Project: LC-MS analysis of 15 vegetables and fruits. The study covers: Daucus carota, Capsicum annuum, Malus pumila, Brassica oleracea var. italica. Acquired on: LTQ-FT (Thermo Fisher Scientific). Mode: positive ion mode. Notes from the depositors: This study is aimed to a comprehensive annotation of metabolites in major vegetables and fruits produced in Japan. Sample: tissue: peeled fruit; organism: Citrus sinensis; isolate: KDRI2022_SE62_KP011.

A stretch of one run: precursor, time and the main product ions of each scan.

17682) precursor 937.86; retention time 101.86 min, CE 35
Mass	RelativeIntensity
333.20	40
373.41	70
401.25	47
417.10	999
418.22	143
431.17	551
432.11	163
433.23	91
435.20	208
436.36	48
449.09	112
450.33	66
458.30	49
669.16	77
684.53	47
685.40	55
687.01	104
920.41	98
921.16	80

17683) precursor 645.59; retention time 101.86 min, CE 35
Mass	RelativeIntensity
254.08	46
255.30	49
312.95	44
335.20	111
336.50	369
337.47	121
338.08	52
345.21	55
380.25	44
385.20	69
423.29	82
485.25	55
498.90	43
501.19	105
513.55	52
529.25	53
531.06	43
533.41	45
553.65	67
560.79	85
581.42	48
585.31	119
587.53	111
596.38	67
599.48	159
601.55	127
609.92	51
610.55	59
611.35	69
627.53	999

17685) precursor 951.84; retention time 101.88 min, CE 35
Mass	RelativeIntensity
431.22	161
697.61	49
701.56	74
933.40	84
935.21	57
935.89	999

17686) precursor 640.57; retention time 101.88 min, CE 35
Mass	RelativeIntensity
248.41	103
250.11	67
282.32	763
283.37	250
293.16	54
319.74	55
333.36	390
335.57	171
345.30	61
369.54	172
370.54	78
371.41	220
372.38	268
373.34	151
374.32	46
389.51	181
390.32	239
391.35	207
406.51	51
407.85	218
408.80	115
426.34	46
479.68	44
493.39	48
553.48	54
565.12	63
594.72	167
595.63	641
599.49	47
605.50	138
606.57	81
612.59	354
613.47	240
622.54	838
623.55	999
624.58	91

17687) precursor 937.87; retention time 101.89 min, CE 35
Mass	RelativeIntensity
380.42	51
416.68	52
417.31	999
431.05	588
432.69	53
435.18	144
449.03	90
458.20	49
607.33	54
655.49	41
663.30	94
669.45	61
685.70	178
763.64	89
919.89	141

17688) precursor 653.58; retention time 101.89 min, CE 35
Mass	RelativeIntensity
187.02	98
191.00	111
201.01	358
205.05	74
215.10	155
216.01	103
218.99	87
229.07	140
233.06	123
243.23	76
247.13	95
285.41	61
299.15	64
333.30	80
341.34	147
351.08	61
355.20	268
356.13	76
369.38	187
371.42	117
372.17	61
383.28	999
384.37	393
389.25	201
390.30	98
399.96	61
401.29	361
402.36	114
406.82	154
431.00	61
439.45	80
440.25	91
618.44	140
619.10	59
635.73	443
636.61	714

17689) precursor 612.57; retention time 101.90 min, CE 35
Mass	RelativeIntensity
282.31	716
356.53	58
594.66	999

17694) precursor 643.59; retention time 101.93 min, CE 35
Mass	RelativeIntensity
204.91	58
222.92	47
249.05	65
266.96	59
269.89	48
296.13	59
329.41	86
335.27	613
336.50	538
337.47	145
373.93	59
410.81	95
436.42	69
459.35	73
468.73	46
477.58	54
480.69	58
490.40	55
523.24	148
540.34	68
545.18	55
552.46	60
556.16	60
560.62	51
565.61	50
586.53	52
595.47	87
599.37	59
602.43	64
608.29	125
615.68	71
616.93	68
626.45	999
627.22	532
627.90	47
643.77	79

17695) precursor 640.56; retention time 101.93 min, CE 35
Mass	RelativeIntensity
205.00	53
219.01	47
247.31	52
249.15	41
282.34	979
308.39	60
333.49	122
360.14	47
369.40	199
370.28	124
371.27	255
372.25	141
387.19	93
388.35	83
389.33	601
390.37	341
406.85	374
407.91	116
412.15	52
553.50	44
594.67	873
611.50	343
612.60	318
621.57	763
622.48	999
623.18	63

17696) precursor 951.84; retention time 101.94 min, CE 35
Mass	RelativeIntensity
431.08	265
432.14	147
433.45	84
449.04	96
450.19	63
489.23	49
682.92	61
684.04	42
689.86	55
697.50	175
702.48	101
906.59	62
933.16	83
934.75	78
935.81	999
936.88	839

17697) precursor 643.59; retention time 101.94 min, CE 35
Mass	RelativeIntensity
205.18	76
251.10	65
256.37	57
287.51	53
308.25	56
310.32	57
335.44	126
336.27	85
337.59	258
353.16	58
371.06	93
373.00	91
395.11	64
399.33	62
403.28	54
411.35	103
417.30	50
423.44	74
463.46	60
477.67	61
479.86	59
491.14	54
511.55	88
527.53	161
544.71	59
557.64	139
571.51	185
585.44	87
587.53	147
594.99	52
599.57	81
600.40	61
603.62	101
609.68	156
627.58	999
628.66	101

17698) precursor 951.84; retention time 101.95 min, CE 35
Mass	RelativeIntensity
428.33	48
431.46	119
432.33	220
433.19	178
449.10	91
671.78	48
698.77	58
699.88	93
702.17	105
935.23	43
936.79	999
937.93	509

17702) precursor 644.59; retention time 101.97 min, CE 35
Mass	RelativeIntensity
199.19	78
245.02	73
261.62	67
263.50	112
266.55	57
309.38	99
335.38	658
336.47	999
337.45	266
349.51	182
355.45	67
376.76	90
378.50	94
384.36	81
428.55	60
429.41	108
439.28	57
449.49	140
459.42	224
489.23	113
495.18	81
502.44	133
509.64	97
510.28	83
523.14	101
547.81	73
556.11	122
567.80	62
568.65	166
584.68	100
599.32	70
601.81	96
609.11	87
626.50	845
627.33	810
644.72	306

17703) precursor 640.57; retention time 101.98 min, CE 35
Mass	RelativeIntensity
247.28	126
265.32	87
282.34	924
333.33	96
369.29	95
370.32	91
371.39	137
372.33	106
373.38	56
387.38	48
389.20	355
390.30	200
406.80	170
407.90	140
594.63	999
611.49	193
612.56	175
620.99	50
621.68	458
622.67	422

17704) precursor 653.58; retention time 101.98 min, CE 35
Mass	RelativeIntensity
187.01	86
191.02	93
201.08	184
215.05	130
219.03	84
229.12	82
233.09	114
265.33	57
285.18	51
313.33	98
319.31	73
324.46	40
327.22	105
333.34	118
341.26	104
345.28	66
355.34	228
356.21	44
369.50	131
371.35	130
373.21	111
383.32	999
384.30	313
389.21	245
390.39	75
401.22	279
402.34	111
406.26	42
407.10	67
408.09	59
439.42	44
444.55	44
618.64	41
635.63	284
636.60	422

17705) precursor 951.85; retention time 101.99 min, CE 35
Mass	RelativeIntensity
431.07	325
432.13	141
447.15	69
450.28	42
489.04	41
503.51	44
521.04	56
697.50	134
699.22	63
701.51	74
702.66	95
933.77	95
935.27	189
935.89	999
936.81	743

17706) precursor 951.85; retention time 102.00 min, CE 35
Mass	RelativeIntensity
431.22	165
432.17	227
433.28	77
465.96	44
698.67	51
701.72	106
702.49	96
756.29	53
839.53	61
855.43	62
909.73	43
935.39	68
936.07	170
936.78	999
937.86	589

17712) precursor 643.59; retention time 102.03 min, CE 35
Mass	RelativeIntensity
198.92	75
247.20	63
257.04	240
259.02	79
262.85	74
278.89	73
308.44	104
309.22	85
325.11	98
335.43	907
336.48	999
337.56	131
345.21	142
411.17	88
419.18	65
423.92	90
447.24	82
468.90	60
494.77	87
514.45	74
518.54	69
523.26	138
527.20	116
528.67	182
570.40	208
573.49	107
580.85	112
585.41	61
586.41	142
590.69	63
601.71	84
609.24	190
612.63	74
626.52	766
627.28	788
643.56	135

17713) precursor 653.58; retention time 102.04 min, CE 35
Mass	RelativeIntensity
201.12	112
203.17	41
215.12	105
229.09	49
243.12	56
246.99	48
285.10	45
319.19	44
323.36	71
327.13	43
333.29	45
351.27	58
355.39	119
369.29	131
371.24	85
372.99	49
383.28	693
389.22	153
400.60	47
401.32	244
407.05	75
443.29	75
634.77	350
635.53	999
636.46	73

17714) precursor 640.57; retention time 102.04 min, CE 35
Mass	RelativeIntensity
205.01	49
247.33	55
249.27	65
265.22	113
282.23	855
333.33	77
341.31	50
342.35	47
359.01	40
369.31	152
370.24	80
371.25	485
372.30	126
373.33	76
388.23	64
389.30	759
390.27	314
406.90	380
407.88	170
594.63	695
604.97	48
609.01	41
611.45	474
612.64	333
621.52	999
622.54	735

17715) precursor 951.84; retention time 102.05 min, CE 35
Mass	RelativeIntensity
431.05	431
432.12	161
447.14	66
448.84	87
450.21	43
503.08	79
697.69	74
701.31	180
702.36	111
743.42	46
756.21	40
934.29	64
935.08	88
935.81	999
936.81	886

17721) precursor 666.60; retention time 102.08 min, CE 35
Mass	RelativeIntensity
229.02	48
269.28	43
336.32	79
372.47	84
378.29	62
396.51	45
405.76	40
456.49	45
462.52	66
464.39	67
490.77	42
498.37	733
504.47	48
527.40	44
551.30	51
561.70	48
564.69	47
573.80	49
599.57	61
603.37	77
609.22	47
610.35	462
630.17	48
631.06	59
632.55	45
635.39	57
648.03	594
648.69	999
649.79	174

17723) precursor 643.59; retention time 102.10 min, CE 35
Mass	RelativeIntensity
235.16	45
308.29	69
309.24	42
335.43	999
336.40	182
391.08	47
533.69	63
549.15	49
583.35	42
607.47	82
625.45	376
626.29	258
627.14	54
643.53	72

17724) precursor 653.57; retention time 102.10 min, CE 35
Mass	RelativeIntensity
187.04	50
191.00	82
200.96	134
205.01	61
215.03	236
219.09	97
233.07	81
247.10	49
253.19	42
323.40	47
327.27	47
331.24	108
333.33	81
341.36	79
355.27	166
359.31	94
369.31	192
371.26	189
373.01	75
383.39	999
389.20	332
401.17	357
406.43	63
407.09	46
439.45	60
443.59	54
455.64	56
467.30	60
597.40	44
634.91	771
635.63	854
636.46	65

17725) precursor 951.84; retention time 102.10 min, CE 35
Mass	RelativeIntensity
431.10	152
432.17	189
432.92	94
447.02	73
451.28	56
506.86	43
653.72	52
654.42	50
684.08	115
698.71	121
702.48	97
756.38	64
807.45	54
909.14	76
909.81	48
921.41	50
936.25	102
936.87	999
937.89	909

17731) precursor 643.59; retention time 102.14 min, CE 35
Mass	RelativeIntensity
253.20	53
282.83	60
327.04	62
335.45	999
336.75	85
350.23	46
374.59	47
391.29	51
409.72	44
434.34	47
544.48	55
549.54	70
597.36	92
625.46	602
626.31	142
643.85	154

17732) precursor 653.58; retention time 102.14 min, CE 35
Mass	RelativeIntensity
187.02	93
191.00	77
201.11	149
203.09	64
204.90	100
215.00	201
219.12	125
229.17	137
243.10	75
247.14	71
257.22	63
265.19	78
271.24	47
303.29	61
323.24	77
327.26	152
333.28	201
341.28	69
351.10	72
354.62	62
355.40	178
359.18	63
369.15	102
371.29	109
373.16	83
380.74	73
383.26	997
389.33	319
401.29	440
406.70	162
443.36	51
445.19	75
471.41	73
608.29	49
634.83	861
635.69	999

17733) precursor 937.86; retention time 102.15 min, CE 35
Mass	RelativeIntensity
345.36	54
373.58	47
374.45	61
417.18	999
418.14	227
431.06	578
432.16	168
433.21	81
434.42	51
435.13	146
447.15	68
449.16	98
450.21	53
458.16	153
459.13	67
472.36	90
625.49	273
626.38	122
642.80	106
659.46	56
685.55	141
686.73	99
919.93	72
922.80	67

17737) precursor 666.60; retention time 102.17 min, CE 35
Mass	RelativeIntensity
219.05	155
299.17	97
324.84	102
337.30	66
359.23	71
375.33	73
389.26	368
394.36	58
400.70	65
407.03	262
415.67	146
417.51	176
434.41	74
453.40	52
457.68	57
465.49	98
469.29	95
483.22	51
498.31	206
499.41	405
509.45	67
529.28	70
553.34	94
571.52	54
588.18	64
609.40	77
618.35	59
621.57	60
623.41	63
625.57	271
631.52	260
633.05	64
635.59	120
643.93	53
649.07	695
649.75	999

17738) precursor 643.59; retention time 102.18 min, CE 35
Mass	RelativeIntensity
301.27	62
308.38	54
326.97	42
335.36	999
336.29	314
375.17	83
517.72	83
541.08	54
597.73	41
615.51	71
625.51	573
626.41	147
643.66	193

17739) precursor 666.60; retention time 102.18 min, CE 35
Mass	RelativeIntensity
237.33	42
279.31	75
291.13	43
306.41	56
310.32	71
312.52	46
315.39	62
320.03	44
325.43	62
331.18	57
334.14	72
371.25	57
381.29	59
389.32	218
390.22	98
399.29	73
407.96	115
414.87	55
451.23	80
491.54	43
500.35	338
535.33	49
545.70	47
556.89	49
605.39	156
612.29	86
622.36	134
623.14	48
627.76	90
631.51	80
644.33	52
649.38	322
650.52	999

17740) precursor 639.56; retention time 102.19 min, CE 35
Mass	RelativeIntensity
327.19	66
369.25	157
371.35	373
373.31	65
386.78	52
387.40	95
389.29	720
406.39	97
407.03	347
429.94	85
611.43	366
621.42	999

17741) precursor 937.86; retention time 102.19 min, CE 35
Mass	RelativeIntensity
361.97	63
373.12	53
391.22	53
399.35	48
417.10	999
418.19	453
429.45	79
431.11	430
432.26	245
433.35	54
434.06	51
435.24	179
446.79	46
450.43	45
625.53	488
626.67	295
642.03	57
642.96	149
643.58	113
669.38	97
670.29	41
685.50	108
686.67	116
864.44	89
876.77	62
920.47	145
921.78	51
937.90	81

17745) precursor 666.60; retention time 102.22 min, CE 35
Mass	RelativeIntensity
231.23	52
247.11	102
310.45	126
311.32	175
316.11	49
341.36	48
362.25	83
369.60	50
372.08	65
386.95	56
389.23	322
390.33	131
407.12	131
415.37	65
416.30	58
418.26	63
420.89	78
435.91	130
437.47	52
444.20	133
457.48	85
464.27	106
498.19	80
499.37	66
500.48	116
506.41	55
563.32	65
577.18	77
612.52	72
625.91	150
626.64	123
631.52	118
644.28	57
649.71	329
650.64	999
651.36	194

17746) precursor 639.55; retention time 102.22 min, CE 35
Mass	RelativeIntensity
188.96	55
308.33	44
327.30	46
369.24	121
371.30	338
387.20	95
389.31	664
406.92	288
603.65	45
611.56	421
621.38	999

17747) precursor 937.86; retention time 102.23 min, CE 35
Mass	RelativeIntensity
357.11	67
417.13	999
429.36	48
431.13	503
433.13	144
435.24	86
449.33	57
458.15	85
625.40	478
643.17	97
685.57	241
764.50	48
828.29	40
884.56	43
901.79	48
919.94	76

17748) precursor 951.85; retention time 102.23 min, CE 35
Mass	RelativeIntensity
431.18	170
433.10	71
447.23	135
449.21	55
697.51	69
699.60	51
701.45	170
933.09	44
933.82	135
935.29	109
935.91	999

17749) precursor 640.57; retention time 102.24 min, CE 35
Mass	RelativeIntensity
206.05	81
219.03	104
221.31	91
248.09	67
250.36	88
282.37	519
283.33	374
309.47	113
333.68	163
334.51	81
335.49	146
369.58	72
370.26	172
371.23	235
372.26	241
373.38	215
375.42	112
388.59	140
389.50	196
390.26	493
391.22	483
407.04	141
408.10	129
409.04	79
489.33	87
563.30	158
594.60	195
595.66	664
605.58	110
609.54	70
612.50	566
613.58	493
621.42	83
622.56	995
623.55	999
624.61	165

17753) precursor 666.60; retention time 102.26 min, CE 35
Mass	RelativeIntensity
203.19	141
249.16	80
282.32	128
297.22	126
310.36	190
311.38	151
338.16	109
362.20	78
369.35	103
382.37	110
389.29	204
390.21	133
407.27	142
408.02	87
415.34	186
429.94	153
431.01	147
435.04	90
464.83	119
468.50	116
480.16	77
500.54	194
510.57	123
569.45	92
570.67	105
580.70	108
587.35	225
594.32	124
612.20	132
622.61	208
626.56	243
632.42	108
633.55	95
648.29	73
650.09	999
650.79	683

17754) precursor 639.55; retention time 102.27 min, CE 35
Mass	RelativeIntensity
191.06	41
205.08	45
249.32	98
308.47	73
311.28	47
341.07	63
369.29	201
371.30	513
373.36	81
387.22	65
388.79	209
389.40	660
406.80	485
611.46	593
620.84	236
621.52	999
